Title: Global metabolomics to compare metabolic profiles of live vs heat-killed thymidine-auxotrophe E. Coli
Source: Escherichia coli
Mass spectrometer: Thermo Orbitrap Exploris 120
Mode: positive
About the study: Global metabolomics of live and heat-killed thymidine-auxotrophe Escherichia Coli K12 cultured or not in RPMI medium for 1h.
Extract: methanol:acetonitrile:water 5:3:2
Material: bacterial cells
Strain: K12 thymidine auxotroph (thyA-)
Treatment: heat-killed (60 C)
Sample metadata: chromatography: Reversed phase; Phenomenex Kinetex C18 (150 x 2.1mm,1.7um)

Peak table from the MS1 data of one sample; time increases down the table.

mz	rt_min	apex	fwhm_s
318.300	2.00	4.5e4	2
110.023	2.00	3.5e4	1
405.285	2.00	6.8e5	2
109.522	2.00	2.4e5	24
132.035	2.01	8.9e4	10
379.724	2.01	7.4e4	9
195.138	2.01	5.5e4	5
151.112	2.01	5.3e4	1
211.133	2.01	5.0e4	6
737.634	2.01	4.9e4	4
341.251	2.01	3.9e4	5
105.069	2.01	6.4e5	1
88.371	2.01	4.8e5	2
87.821	2.01	2.9e5	1
793.389	2.01	2.2e5	1
489.227	2.01	2.1e5	1
88.483	2.01	2.0e5	1
397.325	2.01	2.0e5	9
242.567	2.01	1.6e5	2
545.137	2.01	1.2e5	2
272.258	2.01	1.1e5	2
258.279	2.01	1.0e5	2
463.188	2.01	9.8e4	2
136.022	2.01	8.0e4	2
466.293	2.01	7.9e4	11
468.124	2.01	7.3e4	2
90.146	2.01	6.8e4	2
241.216	2.01	6.8e4	4
225.185	2.01	6.4e4	2
753.656	2.01	6.1e4	3
229.137	2.01	6.1e4	2
742.650	2.01	5.8e4	5
343.266	2.01	5.8e4	8
542.250	2.01	5.7e4	2
751.649	2.01	5.5e4	3
249.221	2.01	5.0e4	6
253.216	2.01	4.9e4	3
382.333	2.01	4.8e4	3
184.002	2.01	4.2e4	2
355.932	2.01	4.2e4	2
734.624	2.01	3.9e4	2
85.076	2.02	7.4e5	2
424.246	2.02	4.1e5	2
126.103	2.02	2.0e5	1
101.071	2.02	1.8e5	2
87.092	2.02	1.8e5	2
270.316	2.02	1.7e5	2
111.092	2.02	1.4e5	2
115.050	2.02	1.3e5	2
468.272	2.02	1.1e5	2
97.076	2.02	1.0e5	2
354.932	2.02	1.0e5	12
469.118	2.02	9.7e4	2
88.076	2.02	9.5e4	1
69.070	2.02	9.4e4	1
385.165	2.02	9.2e4	3
103.087	2.02	8.8e4	2
122.071	2.02	8.3e4	2
616.177	2.02	8.0e4	2
116.144	2.02	7.9e4	2
477.076	2.02	7.7e4	2
211.169	2.02	6.6e4	7
480.308	2.02	6.4e4	8
214.253	2.02	6.2e4	2
335.219	2.02	6.0e4	7
757.669	2.02	5.5e4	2
391.209	2.02	4.1e4	2
269.175	2.02	4.0e4	4
95.061	2.02	4.0e4	2
99.081	2.02	3.7e4	5
452.277	2.02	3.6e4	10
430.914	2.02	3.5e4	3
223.988	2.02	6.4e5	14
779.471	2.02	2.3e5	5
261.110	2.02	1.3e5	1
294.939	2.02	1.2e5	2
112.520	2.02	1.1e5	1
76.039	2.02	9.7e4	2
182.962	2.02	8.0e4	2
224.988	2.02	7.1e4	12
297.242	2.02	6.5e4	7
131.162	2.02	6.0e4	2
749.490	2.02	5.5e4	3
138.066	2.02	4.6e4	2
380.227	2.02	4.4e4	10
202.159	2.02	3.8e4	3
228.196	2.02	6.9e5	2
726.505	2.02	2.9e5	4
250.178	2.02	2.8e5	1
158.964	2.02	2.2e5	4
226.951	2.02	2.1e5	3
706.529	2.02	2.0e5	4
283.118	2.02	1.6e5	2
425.156	2.02	1.5e5	1
403.175	2.02	1.5e5	2
730.539	2.02	1.2e5	4
155.143	2.02	1.2e5	2
341.175	2.02	1.1e5	3
216.923	2.02	9.8e4	4
90.977	2.02	9.7e4	2
